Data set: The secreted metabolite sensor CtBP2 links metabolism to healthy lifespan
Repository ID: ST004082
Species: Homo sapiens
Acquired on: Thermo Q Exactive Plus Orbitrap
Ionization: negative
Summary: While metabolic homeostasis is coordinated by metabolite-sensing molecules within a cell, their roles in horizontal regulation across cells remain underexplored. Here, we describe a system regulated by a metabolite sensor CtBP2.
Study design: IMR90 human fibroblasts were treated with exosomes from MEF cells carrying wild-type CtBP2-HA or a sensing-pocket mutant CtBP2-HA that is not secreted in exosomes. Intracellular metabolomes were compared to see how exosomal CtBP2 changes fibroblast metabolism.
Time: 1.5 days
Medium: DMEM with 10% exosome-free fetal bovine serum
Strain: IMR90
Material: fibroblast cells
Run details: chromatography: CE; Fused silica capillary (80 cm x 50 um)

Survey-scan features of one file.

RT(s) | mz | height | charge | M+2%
257 | 96.969 | 8.0e5 | - | -
259 | 78.959 | 5.1e5 | 1 | 1
259 | 680.035 | 4.3e5 | - | -
261 | 96.970 | 7.8e5 | - | -
263 | 96.969 | 8.3e5 | - | -
263 | 78.959 | 5.1e5 | - | -
265 | 96.970 | 7.7e5 | - | -
266 | 96.969 | 8.0e5 | - | -
269 | 78.959 | 4.5e5 | - | -
270 | 96.969 | 8.0e5 | - | -
273 | 96.970 | 7.7e5 | - | -
273 | 78.959 | 5.1e5 | - | -
275 | 96.969 | 8.0e5 | - | -
276 | 78.959 | 4.9e5 | 1 | -
279 | 163.061 | 9.3e5 | - | -
280 | 181.071 | 6.4e7 | 1 | 4
281 | 241.092 | 7.6e7 | 1 | 2
281 | 363.150 | 5.2e7 | 1 | 2
281 | 182.075 | 1.3e7 | 1 | 1
281 | 423.171 | 6.5e6 | 1 | -
281 | 296.134 | 2.5e6 | - | -
281 | 279.048 | 1.1e6 | - | -
281 | 312.166 | 4.7e5 | - | -
281 | 270.119 | 3.3e5 | - | -
282 | 361.135 | 1.1e6 | 1 | 30
282 | 88.988 | 4.9e5 | - | -
282 | 118.998 | 4.7e5 | - | -
282 | 359.119 | 3.8e5 | - | -
282 | 179.056 | 3.3e5 | - | -
282 | 225.061 | 6.4e5 | - | -
284 | 181.072 | 5.5e7 | 1 | 1
284 | 241.093 | 1.3e7 | - | -
284 | 271.067 | 3.3e6 | - | -
284 | 285.082 | 1.5e6 | 1 | -
284 | 116.983 | 1.1e6 | - | -
284 | 118.998 | 9.5e5 | - | -
284 | 257.088 | 6.7e5 | - | -
284 | 224.077 | 3.8e5 | - | -
284 | 211.082 | 3.4e5 | - | -
285 | 227.077 | 2.2e6 | 1 | -
285 | 103.004 | 1.3e6 | - | -
285 | 270.083 | 8.9e5 | - | -
285 | 228.072 | 5.6e5 | - | -
285 | 133.014 | 4.4e5 | - | -
285 | 244.067 | 3.8e5 | - | -
285 | 214.069 | 3.6e5 | - | -
285 | 149.009 | 3.0e5 | - | -
285 | 117.019 | 3.0e5 | - | -
285 | 75.009 | 1.1e6 | - | -
285 | 87.009 | 9.7e5 | - | -
285 | 88.004 | 6.7e5 | - | -
285 | 105.019 | 5.3e5 | - | -
285 | 159.030 | 4.3e5 | 1 | -
285 | 129.019 | 3.7e5 | - | -
285 | 175.025 | 3.6e5 | - | -
285 | 145.014 | 3.6e5 | - | -
285 | 113.024 | 3.6e5 | - | -
285 | 101.024 | 3.5e5 | - | -
285 | 177.040 | 3.4e5 | - | -
285 | 163.025 | 3.3e5 | - | -
285 | 72.993 | 3.3e5 | - | -
285 | 115.040 | 3.2e5 | - | -
286 | 161.045 | 3.8e5 | - | -
287 | 135.030 | 3.5e5 | - | -
287 | 146.993 | 3.4e5 | - | -
288 | 361.135 | 6.2e5 | 1 | -
288 | 181.072 | 5.2e7 | 1 | 1
288 | 363.150 | 1.8e7 | 1 | 3
288 | 227.077 | 2.7e6 | - | -
288 | 257.088 | 1.6e6 | - | -
288 | 163.061 | 8.6e5 | - | -
288 | 270.083 | 8.4e5 | - | -
288 | 270.119 | 3.8e5 | - | -
288 | 224.077 | 3.1e5 | - | -
289 | 256.104 | 7.3e5 | 1 | -
289 | 423.171 | 9.8e5 | 1 | -
289 | 228.072 | 9.6e5 | 1 | -
289 | 312.166 | 9.3e5 | 1 | -
289 | 298.150 | 3.4e5 | 1 | -
290 | 241.093 | 1.6e7 | 1 | 2
290 | 327.141 | 2.1e6 | 1 | 1
290 | 285.082 | 1.8e6 | 1 | 2
290 | 271.067 | 1.2e6 | 1 | 1
290 | 103.004 | 9.9e5 | - | -
290 | 145.062 | 7.7e5 | - | -
290 | 362.145 | 6.9e5 | - | -
290 | 118.998 | 5.9e5 | - | -
290 | 346.150 | 5.2e5 | 1 | -
290 | 301.077 | 3.4e5 | 1 | -
290 | 317.072 | 3.1e5 | - | -
290 | 300.130 | 3.0e5 | 1 | -
290 | 279.048 | 7.9e5 | 1 | -
290 | 130.087 | 3.9e5 | - | -
292 | 103.004 | 3.8e5 | - | -
292 | 130.087 | 6.7e5 | 1 | -
292 | 164.072 | 3.7e5 | - | -
295 | 145.062 | 1.4e6 | 1 | -
295 | 96.969 | 4.5e5 | - | -
297 | 145.062 | 1.6e6 | 1 | -
298 | 78.959 | 3.2e5 | - | -
299 | 180.066 | 7.2e5 | - | -
299 | 96.969 | 4.8e5 | - | -
299 | 118.051 | 5.5e5 | - | -
300 | 88.988 | 3.5e5 | - | -
301 | 164.072 | 7.1e5 | - | -
302 | 145.062 | 2.3e6 | 1 | 1
302 | 88.988 | 3.2e5 | - | -
303 | 118.051 | 8.0e5 | - | -
305 | 96.969 | 4.8e5 | - | -
305 | 78.959 | 3.4e5 | - | -
305 | 124.007 | 4.7e5 | - | -
307 | 118.051 | 1.3e6 | 1 | -
307 | 96.969 | 5.3e5 | - | -
307 | 78.959 | 3.4e5 | 1 | -
308 | 124.007 | 7.8e5 | 1 | -
310 | 96.970 | 4.8e5 | - | -
312 | 96.969 | 5.4e5 | - | -
314 | 124.007 | 1.3e6 | 1 | 4
314 | 96.969 | 5.2e5 | - | -
314 | 78.959 | 3.2e5 | 1 | -
315 | 131.046 | 2.9e5 | 1 | -
318 | 78.959 | 4.2e5 | - | -
319 | 78.959 | 4.0e5 | - | -
319 | 96.970 | 6.7e5 | - | -
320 | 78.959 | 4.0e5 | - | -
321 | 96.970 | 6.1e5 | - | -
322 | 96.969 | 6.7e5 | - | -
322 | 78.959 | 4.8e5 | - | -
326 | 96.970 | 7.9e5 | - | -
326 | 78.959 | 5.1e5 | - | -
326 | 221.060 | 3.0e5 | 1 | 4
327 | 96.970 | 7.2e5 | - | -
328 | 96.970 | 7.5e5 | 1 | -
330 | 96.970 | 7.1e5 | 1 | 1
331 | 78.959 | 4.6e5 | - | -
332 | 96.969 | 7.2e5 | - | -
333 | 96.970 | 6.7e5 | - | -
335 | 96.969 | 7.0e5 | - | -
335 | 78.959 | 4.7e5 | - | -
338 | 96.970 | 6.8e5 | - | -
341 | 96.970 | 6.6e5 | - | -
343 | 96.969 | 7.7e5 | - | -
343 | 78.959 | 5.0e5 | - | -
344 | 78.959 | 5.0e5 | - | -
345 | 96.969 | 8.0e5 | - | -
346 | 96.969 | 8.8e5 | - | -
348 | 662.102 | 2.3e6 | 1 | 4
348 | 760.079 | 5.9e5 | 1 | 7
349 | 78.959 | 4.6e5 | 1 | -
350 | 96.969 | 8.6e5 | - | -
350 | 78.959 | 5.5e5 | - | -
352 | 96.969 | 8.7e5 | - | -
353 | 78.959 | 5.4e5 | - | -
354 | 78.959 | 5.2e5 | - | -
359 | 96.970 | 7.8e5 | - | -
360 | 96.969 | 7.9e5 | - | -
360 | 78.959 | 5.1e5 | - | -
361 | 96.969 | 8.1e5 | - | -
363 | 78.959 | 4.7e5 | - | -
364 | 96.970 | 8.3e5 | - | -
364 | 78.959 | 5.1e5 | - | -
365 | 96.970 | 8.0e5 | - | -
367 | 78.959 | 5.0e5 | 1 | -
371 | 96.969 | 8.1e5 | - | -
373 | 96.969 | 8.2e5 | - | -
373 | 78.959 | 5.5e5 | - | -
374 | 78.959 | 4.9e5 | - | -
382 | 96.969 | 8.2e5 | 1 | 1
382 | 78.959 | 5.2e5 | - | -
385 | 96.969 | 8.7e5 | - | -
385 | 78.959 | 5.0e5 | - | -
386 | 96.969 | 7.4e5 | - | -
387 | 78.959 | 5.6e5 | - | -
388 | 96.969 | 7.8e5 | - | -
389 | 96.970 | 7.4e5 | - | -
392 | 96.969 | 8.7e5 | - | -
396 | 96.969 | 8.4e5 | - | -
397 | 78.959 | 5.0e5 | - | -
398 | 96.969 | 8.2e5 | - | -
401 | 242.080 | 1.5e6 | 1 | 1
402 | 78.959 | 6.6e5 | 1 | -
402 | 280.035 | 3.8e5 | 1 | 2
404 | 218.103 | 1.1e6 | 1 | 1
404 | 78.959 | 4.4e5 | - | -
407 | 306.076 | 7.4e6 | 1 | 4
407 | 613.160 | 6.9e5 | 1 | 8
407 | 404.053 | 6.4e5 | 1 | 4
408 | 78.959 | 3.7e5 | - | -
409 | 96.969 | 7.1e5 | - | -
409 | 78.959 | 5.0e5 | - | -
411 | 78.959 | 5.1e5 | - | -
412 | 78.959 | 5.0e5 | - | -
412 | 96.969 | 8.1e5 | - | -
415 | 78.959 | 5.0e5 | - | -
415 | 96.969 | 8.1e5 | - | -
417 | 78.959 | 5.5e5 | - | -
419 | 78.959 | 5.6e5 | 1 | -
420 | 78.959 | 5.8e5 | 1 | -
422 | 78.959 | 5.9e5 | - | -
423 | 96.970 | 8.0e5 | - | -
